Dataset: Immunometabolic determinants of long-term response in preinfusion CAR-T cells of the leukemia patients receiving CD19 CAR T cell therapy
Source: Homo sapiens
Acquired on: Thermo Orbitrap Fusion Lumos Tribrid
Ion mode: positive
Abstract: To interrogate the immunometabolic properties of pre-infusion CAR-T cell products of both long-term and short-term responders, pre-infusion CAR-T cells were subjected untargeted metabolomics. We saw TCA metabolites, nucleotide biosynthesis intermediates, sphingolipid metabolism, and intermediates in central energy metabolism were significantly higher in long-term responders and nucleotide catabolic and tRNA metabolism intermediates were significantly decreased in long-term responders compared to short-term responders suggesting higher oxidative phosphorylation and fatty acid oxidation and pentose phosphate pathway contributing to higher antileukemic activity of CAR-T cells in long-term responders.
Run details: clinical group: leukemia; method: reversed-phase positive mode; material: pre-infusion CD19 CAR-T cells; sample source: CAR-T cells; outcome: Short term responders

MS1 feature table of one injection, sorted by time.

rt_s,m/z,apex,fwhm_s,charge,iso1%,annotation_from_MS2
68,116.0705,1.2e7,4,1,6,C5H10NO2+
68,124.0523,2.5e6,5,-,-,
69,167.0554,1.9e6,178,-,-,
70,131.1178,3.4e6,8,-,-,
70,242.1153,2.0e6,2,-,-,C8H21NO5P+
70,427.0951,1.6e6,3,1,15,
71,123.0553,2.4e6,5,-,-,
72,134.0270,1.9e6,3,-,-,
73,324.0593,1.2e7,2,1,9,
73,346.0412,9.0e6,2,1,10,
73,112.0504,2.6e6,2,-,-,
73,365.1056,1.3e8,2,1,14,
73,360.1504,7.5e6,3,1,10,
73,381.0793,6.7e6,2,1,13,
73,485.0644,4.3e6,2,1,12,
73,707.2215,2.8e6,2,-,-,
73,666.1756,2.7e6,2,1,24,
73,118.0862,2.3e6,5,-,-,
73,688.1568,2.0e6,2,-,-,
73,368.0229,1.9e6,3,-,-,
73,423.0643,1.7e6,2,-,-,
73,127.0390,1.7e6,4,1,7,
73,827.1800,1.5e6,3,-,-,
74,149.0449,2.6e6,178,-,-,
74,199.1693,2.2e6,182,-,-,C12H23O2+
77,123.0553,2.4e6,12,-,-,
78,124.0523,2.2e6,4,-,-,
86,347.0252,7.5e6,4,1,10,
86,325.0433,6.0e6,4,1,9,
86,369.0074,1.4e6,4,-,-,
86,671.0612,3.9e6,3,1,25,C18H26N4NaO18P2+
86,649.0790,2.7e6,3,1,19,C18H27N4O18P2+
86,124.0523,2.4e6,8,-,-,
88,123.0553,2.1e6,5,-,-,
90,126.1364,1.6e8,2,1,6,
90,191.0486,3.7e6,3,1,7,C6H11N2O3S+
90,148.1185,3.2e6,2,-,-,
90,125.1304,2.9e6,2,-,-,
92,131.1178,4.0e6,20,-,-,
92,118.0862,2.9e6,2,-,-,
92,370.0525,4.9e6,5,1,11,adenosine 5'-monophosphate; C10H14N5O7P [M+Na]+
93,348.0705,1.9e8,4,1,12,C10H15N5O7P+
93,136.0617,1.4e7,16,1,6,
93,695.1334,6.4e6,3,1,22,
93,1042.1954,2.2e6,2,1,34,
94,711.1283,3.5e6,3,1,22,
94,364.0655,1.3e7,3,1,11,
94,308.0913,1.1e7,3,1,10,
94,192.1595,6.2e6,3,1,9,Triisopropanolamine; C9H21NO3 [M+H]+
94,204.1229,5.8e6,3,1,9,C9H18NO4+
95,124.0523,2.5e6,5,-,-,
95,152.0567,1.7e6,3,-,-,
95,137.0457,7.5e6,4,1,5,
95,268.2456,7.2e6,29,1,17,
96,123.0553,6.0e6,27,1,6,C6H7N2O+
96,131.1178,3.3e6,6,-,-,
98,141.9586,1.7e6,13,-,-,
100,124.0523,3.0e6,34,-,-,
104,126.1365,1.4e6,7,-,-,
105,219.0413,1.6e7,5,1,7,
105,214.0859,8.6e6,2,1,7,
106,118.0862,2.1e6,7,-,-,
111,141.0658,1.4e6,87,-,-,C6H9N2O2+
114,118.0862,2.5e6,2,-,-,
116,308.0913,2.8e6,3,1,8,
117,159.1128,2.7e6,188,-,-,
121,123.0553,5.6e6,5,1,7,
121,137.0457,4.5e6,4,1,5,
121,118.0862,1.7e6,4,-,-,
124,219.0413,6.3e6,5,-,-,
124,214.0859,3.8e6,4,1,6,
130,131.1178,3.7e6,35,-,-,
134,130.0498,2.6e6,8,-,-,
138,118.0862,1.6e6,2,-,-,
141,123.0553,3.1e6,8,-,-,
142,137.1324,1.5e6,7,-,-,C10H17+
143,118.0862,1.5e6,5,-,-,
144,124.0523,3.0e6,8,-,-,
145,227.2191,1.7e6,127,-,-,
146,130.0498,2.3e6,5,-,-,
147,131.1178,3.4e6,26,-,-,
147,118.0862,1.5e6,3,-,-,
148,124.0523,3.0e6,7,1,8,
148,123.0553,2.9e6,31,-,-,C6H7N2O+
148,143.0815,2.5e6,182,-,-,C6H11N2O2+
148,241.1983,2.3e6,191,-,-,
153,137.1324,1.5e6,8,-,-,C10H17+
156,124.0523,2.8e6,5,-,-,
159,118.0862,1.8e6,4,-,-,
160,357.0673,4.9e6,177,1,24,
161,131.1178,3.8e6,80,-,-,
161,127.0865,1.4e6,8,-,-,
162,137.1324,1.4e6,12,-,-,C10H17+
163,283.0577,2.4e6,8,-,-,
166,124.0523,2.7e6,5,-,-,
166,182.0813,2.2e6,11,1,13,C9H12NO3+
167,118.0862,2.0e6,13,-,-,
173,245.2296,4.5e6,128,-,-,
173,374.0988,3.7e6,176,-,-,
174,137.1324,1.5e6,7,-,-,C10H17+
175,124.0523,2.8e6,9,-,-,
175,127.0866,1.4e6,5,-,-,
178,355.0700,3.0e7,177,-,-,
181,124.0523,2.8e6,4,-,-,
183,137.1324,1.4e6,8,-,-,C10H17+
185,132.1018,1.6e6,2,-,-,
186,118.0862,1.6e6,6,-,-,
187,307.0834,3.9e6,6,2,26,
188,132.1018,3.6e6,2,1,8,
188,225.0606,1.8e6,132,-,-,
189,445.1201,2.7e6,179,-,-,
191,372.1018,3.0e7,176,-,-,
192,170.0811,6.2e6,7,1,9,C8H12NO3+
192,210.0737,4.4e6,8,1,7,
192,397.1581,1.9e6,5,1,14,C16H26N2NaO8+
192,152.0707,1.4e6,8,1,10,
193,188.0918,2.9e7,9,1,8,C8H14NO4+
193,375.1759,1.5e6,6,1,16,
197,118.0862,1.5e6,5,1,6,
201,118.0862,1.7e6,5,-,-,
202,124.0523,3.2e6,24,-,-,
203,132.1018,4.0e6,3,-,-,C6H14NO2+
203,224.0634,2.4e6,128,-,-,
203,298.0828,1.7e6,129,-,-,
203,137.1324,1.4e6,8,-,-,C10H17+
203,371.1014,8.4e7,177,-,-,
203,223.0637,2.0e7,130,1,2,
203,373.0985,1.6e7,176,-,-,
207,132.1018,4.7e6,3,1,6,C6H14NO2+
207,227.0223,1.5e6,127,-,-,
208,118.0862,1.7e6,5,-,-,
209,297.0826,9.1e6,134,-,-,
209,137.1324,1.4e6,6,-,-,C10H17+
211,471.4411,4.7e6,110,1,39,
211,225.0430,2.9e6,127,-,-,
211,299.0619,5.9e6,132,1,23,
211,124.0523,2.6e6,9,-,-,
212,118.0862,1.7e6,6,-,-,
216,281.0511,3.1e6,132,1,18,
216,356.0705,8.6e6,177,-,-,
217,307.0834,2.2e6,10,-,-,
218,124.0523,2.6e6,2,-,-,
218,137.1324,1.7e6,8,-,-,C10H17+
221,124.0523,3.1e6,4,-,-,
222,373.0807,2.0e6,177,-,-,
223,123.0553,2.8e6,50,1,8,
228,124.0523,2.9e6,45,-,-,
228,118.0862,1.6e6,5,1,5,
233,118.0862,1.7e6,5,-,-,
235,123.0553,2.5e6,13,-,-,
235,141.9586,2.0e6,6,-,-,
235,268.1041,1.6e6,4,1,9,
236,194.1176,1.4e6,3,-,-,
236,137.0457,3.0e7,3,1,5,
236,167.1630,2.8e7,3,1,8,
236,291.0701,4.6e6,4,1,10,
236,269.0881,3.9e6,3,1,12,
236,559.1507,2.5e6,2,1,20,C20H24N8NaO10+
236,603.2623,1.8e6,2,1,27,C24H39N6O12+
237,380.1122,4.1e6,3,1,16,
237,158.9613,1.9e6,16,1,4,
238,113.9636,1.5e6,6,-,-,
239,218.1387,2.1e6,4,1,13,
243,123.0552,2.2e6,75,-,-,C6H7N2O+
243,178.1227,1.9e6,7,1,13,C11H16NO+
244,122.0964,8.5e7,5,1,0,C8H12N+
244,123.0995,7.8e6,4,1,3,
248,118.0862,1.4e6,19,-,-,
250,119.0683,6.6e6,2,1,10,
251,167.0899,9.0e8,3,1,9,
251,121.0840,5.5e8,3,1,8,
251,104.0575,3.4e7,3,1,7,
251,166.0867,2.0e7,3,-,-,C9H12NO2+
251,132.0524,1.2e7,3,1,7,
251,120.0809,1.1e7,3,-,-,
251,150.0630,9.7e6,3,1,10,
251,118.0651,5.5e6,3,-,-,
251,108.0523,3.8e6,2,1,8,
251,168.0861,3.2e6,3,-,-,
251,122.0809,2.4e6,3,-,-,
251,120.0764,2.3e6,3,-,-,
251,189.0716,2.0e6,4,-,-,
251,211.0535,2.0e6,3,-,-,
251,371.1190,1.7e6,3,-,-,
251,668.3630,1.4e6,5,-,-,
255,195.1227,1.7e6,5,1,8,
256,191.1631,2.0e6,3,1,8,
258,136.0617,3.9e6,13,-,-,C5H6N5+
258,136.1120,1.5e6,4,1,9,
259,712.3635,8.0e6,3,1,2,
259,712.2204,7.9e6,3,1,2,
259,712.5067,6.7e6,3,-,-,
259,712.0773,6.1e6,3,1,8,
259,830.7556,6.0e6,3,1,6,
259,830.5887,4.2e6,3,3,139,
259,831.0897,3.9e6,3,-,-,
259,712.6497,3.6e6,3,-,-,
259,623.4439,3.6e6,3,-,-,
259,623.3187,3.1e6,3,-,-,
259,623.5692,2.3e6,3,-,-,
